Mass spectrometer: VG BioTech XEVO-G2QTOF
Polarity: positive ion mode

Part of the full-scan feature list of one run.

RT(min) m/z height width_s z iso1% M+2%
3.42 429.172 3.5e2 7 - - -
3.42 617.211 3.4e2 16 - - -
3.42 353.087 3.3e2 7 - - -
3.42 341.130 2.4e2 9 - - -
3.42 457.193 1.4e2 11 - - -
3.42 516.203 1.4e2 12 - - -
3.44 707.188 5.4e2 7 - - -
3.44 197.078 3.8e2 8 - - -
3.44 602.198 3.7e2 9 - - -
3.44 606.221 3.7e2 8 - - -
3.44 127.074 1.7e2 6 - - -
3.45 280.141 5.3e2 12 - - -
3.45 515.114 4.5e2 6 - - -
3.45 242.170 3.3e2 4 - - -
3.45 456.682 2.8e2 7 - - -
3.45 653.244 1.8e2 10 - - -
3.45 127.040 1.8e2 4 - - -
3.45 535.207 1.6e2 9 - - -
3.45 457.174 1.2e2 10 - - -
3.47 193.121 4.8e2 7 - - -
3.47 130.048 4.6e2 4 - - -
3.47 436.100 3.9e2 4 - - -
3.47 95.085 3.4e2 3 - - -
3.47 123.078 3.1e2 5 - - -
3.47 368.126 3.1e2 12 - - -
3.47 165.093 2.3e2 10 - - -
3.47 496.202 1.9e2 11 - - -
3.48 498.216 5.3e2 12 - - -
3.48 280.136 3.9e2 9 - - -
3.48 499.233 3.6e2 13 - - -
3.48 652.246 2.3e2 16 - - -
3.48 427.174 2.1e2 9 - - -
3.48 456.242 2.1e2 7 - - -
3.48 606.248 1.6e2 13 - - -
3.50 463.161 3.0e2 7 - - -
3.50 499.222 3.0e2 15 - - -
3.50 119.083 2.0e2 5 - - -
3.50 145.049 1.9e2 9 - - -
3.50 550.209 1.7e2 9 - - -
3.50 478.116 1.5e2 6 - - -
3.54 380.130 2.7e2 9 - - -
3.54 470.217 1.8e2 7 - - -
3.54 374.177 1.8e2 9 - - -
3.54 154.991 1.7e2 9 - - -
3.55 293.103 5.4e2 4 - - -
3.57 457.184 2.8e2 3 - - -
3.57 599.206 1.8e2 8 - - -
3.57 661.242 1.6e2 5 - - -
3.57 175.147 1.6e2 6 - - -
3.58 522.205 2.6e2 8 - - -
3.58 484.205 1.7e2 13 - - -
3.58 373.131 1.5e2 14 - - -
3.58 201.148 1.4e2 5 - - -
3.58 169.981 1.4e2 6 - - -
3.59 606.261 2.8e2 7 - - -
3.59 130.965 2.7e2 6 - - -
3.59 616.214 2.5e2 8 - - -
3.59 360.105 2.5e2 3 - - -
3.59 265.110 2.4e2 4 - - -
3.59 330.139 2.2e2 6 - - -
3.59 689.157 2.2e2 10 - - -
3.59 1290.090 1.6e2 8 - - -
3.59 223.135 1.1e2 8 - - -
3.61 401.159 5.2e2 5 - - -
3.61 531.114 5.1e2 8 - - -
3.61 250.136 2.6e2 7 - - -
3.61 606.280 2.4e2 8 - - -
3.61 351.114 2.4e2 3 - - -
3.61 544.230 2.4e2 8 - - -
3.61 141.958 1.9e2 24 - - -
3.61 642.259 1.7e2 3 - - -
3.61 442.690 1.6e2 7 - - -
3.62 155.108 3.6e2 8 - - -
3.62 110.020 2.9e2 17 - - -
3.62 252.143 2.0e2 24 - - -
3.62 182.981 1.5e2 5 - - -
3.62 535.707 1.3e2 6 - - -
3.63 631.203 2.8e2 2 - - -
3.63 441.170 1.9e2 7 - - -
3.63 707.172 1.6e2 7 - - -
3.65 601.204 2.8e2 7 - - -
3.65 648.226 2.6e2 7 - - -
3.65 171.992 1.7e2 8 - - -
3.65 207.104 1.5e2 7 - - -
3.65 147.929 1.2e2 9 - - -
3.65 183.138 1.2e2 7 - - -
3.65 429.173 1.1e2 6 - - -
3.68 636.242 4.2e2 6 - - -
3.68 387.156 2.1e2 13 - - -
3.68 954.307 1.8e2 8 - - -
3.68 551.219 1.7e2 13 - - -
3.68 296.616 1.2e2 7 - - -
3.70 169.977 2.1e2 11 - - -
3.70 622.270 1.6e2 14 - - -
3.70 254.098 1.4e2 6 - - -
3.71 624.286 4.0e2 8 - - -
3.71 608.215 1.9e2 11 - - -
3.71 678.236 1.4e2 7 - - -
3.72 499.262 5.4e2 6 - - -
3.72 411.152 3.3e2 5 - - -
3.72 601.194 1.5e2 6 - - -
3.73 602.224 2.3e2 9 - - -
3.73 663.236 2.2e2 7 - - -
3.73 119.085 2.1e2 9 - - -
3.73 536.228 1.8e2 11 - - -
3.74 149.097 3.4e2 4 - - -
3.74 167.105 2.8e2 11 - - -
3.74 636.249 2.8e2 7 - - -
3.74 213.077 2.6e2 7 - - -
3.74 425.158 2.1e2 5 - - -
3.74 205.086 2.0e2 7 - - -
3.74 706.261 1.7e2 12 - - -
3.76 417.162 3.5e2 10 - - -
3.76 423.153 2.9e2 5 - - -
3.76 601.215 2.0e2 7 - - -
3.76 217.158 1.9e2 15 - - -
3.76 535.216 1.3e2 12 - - -
3.80 233.145 2.3e2 8 - - -
3.80 821.296 1.9e2 14 - - -
3.80 852.274 1.9e2 13 - - -
3.82 217.075 4.8e2 5 - - -
3.84 153.126 4.4e2 9 - - -
3.84 634.226 2.3e2 8 - - -
3.86 371.151 5.3e2 4 1 31 -
3.86 225.148 4.4e2 8 - - -
3.86 604.264 2.7e2 13 - - -
3.88 604.220 2.0e2 9 - - -
3.90 572.277 4.0e2 9 - - -
3.90 625.276 2.3e2 7 - - -
3.94 624.296 2.7e2 9 - - -
3.94 594.265 1.8e2 11 - - -
3.94 478.194 1.8e2 11 - - -
3.95 209.149 4.2e2 8 - - -
3.95 527.199 2.9e2 11 - - -
3.95 627.178 2.7e2 7 - - -
3.95 225.112 2.6e2 5 - - -
3.95 219.175 2.0e2 10 - - -
3.95 235.172 1.5e2 11 - - -
3.96 186.958 2.6e2 18 - - -
3.96 498.262 1.6e2 12 - - -
3.96 441.173 1.4e2 8 - - -
3.98 707.195 3.0e2 7 - - -
3.98 456.210 2.6e2 9 - - -
3.98 167.107 2.1e2 11 - - -
4.00 207.136 3.1e2 8 - - -
4.00 139.113 2.3e2 8 - - -
4.00 589.262 2.2e2 14 - - -
4.00 227.129 2.1e2 3 - - -
4.00 952.389 1.9e2 15 - - -
4.00 209.119 1.7e2 5 - - -
4.00 181.124 1.4e2 11 - - -
4.00 85.028 1.3e2 5 - - -
4.01 371.205 3.4e2 6 - - -
4.01 527.194 2.4e2 14 - - -
4.01 837.276 2.1e2 3 - - -
4.01 226.180 1.6e2 9 - - -
4.01 574.266 1.1e2 8 - - -
4.03 219.101 5.1e2 7 - - -
4.03 147.042 3.7e2 4 - - -
4.03 371.146 3.3e2 8 - - -
4.03 153.127 3.3e2 16 - - -
4.03 837.306 1.4e2 9 - - -
4.07 572.261 3.5e2 7 - - -
4.09 588.265 5.0e2 8 - - -
4.09 137.096 2.0e2 5 - - -
4.09 571.218 1.9e2 12 - - -
4.09 265.153 1.5e2 9 - - -
4.11 133.101 4.2e2 8 - - -
4.11 249.122 1.9e2 13 - - -
4.11 622.276 1.5e2 14 - - -
4.11 173.129 1.4e2 10 - - -
4.11 622.244 1.4e2 16 - - -
4.13 442.700 2.7e2 3 - - -
4.13 250.127 2.3e2 7 - - -
4.13 668.239 1.8e2 10 - - -
4.13 111.023 1.8e2 9 - - -
4.13 441.163 1.2e2 8 - - -
4.15 664.208 3.2e2 5 - - -
4.15 838.312 1.1e2 17 - - -
4.15 233.155 1.1e2 9 - - -
4.16 130.966 2.9e2 48 - - -
4.16 250.132 2.5e2 16 - - -
4.16 662.267 1.7e2 8 - - -
4.16 184.985 1.4e2 7 - - -
4.16 112.018 1.4e2 7 - - -
4.19 503.247 2.6e2 8 - - -
4.19 231.049 1.5e2 5 - - -
4.20 235.167 2.6e2 5 - - -
4.20 128.949 1.8e2 14 - - -
4.20 141.958 1.7e2 4 - - -
4.20 225.150 1.7e2 8 - - -
4.20 606.253 1.6e2 9 - - -
4.22 217.155 3.4e2 10 - - -
4.22 396.187 2.9e2 6 - - -
4.22 625.178 2.5e2 4 - - -
4.22 443.195 2.0e2 8 - - -
4.22 169.978 2.0e2 11 - - -
4.23 637.254 3.3e2 12 - - -
4.23 457.155 2.3e2 6 - - -
4.23 707.211 2.2e2 3 - - -
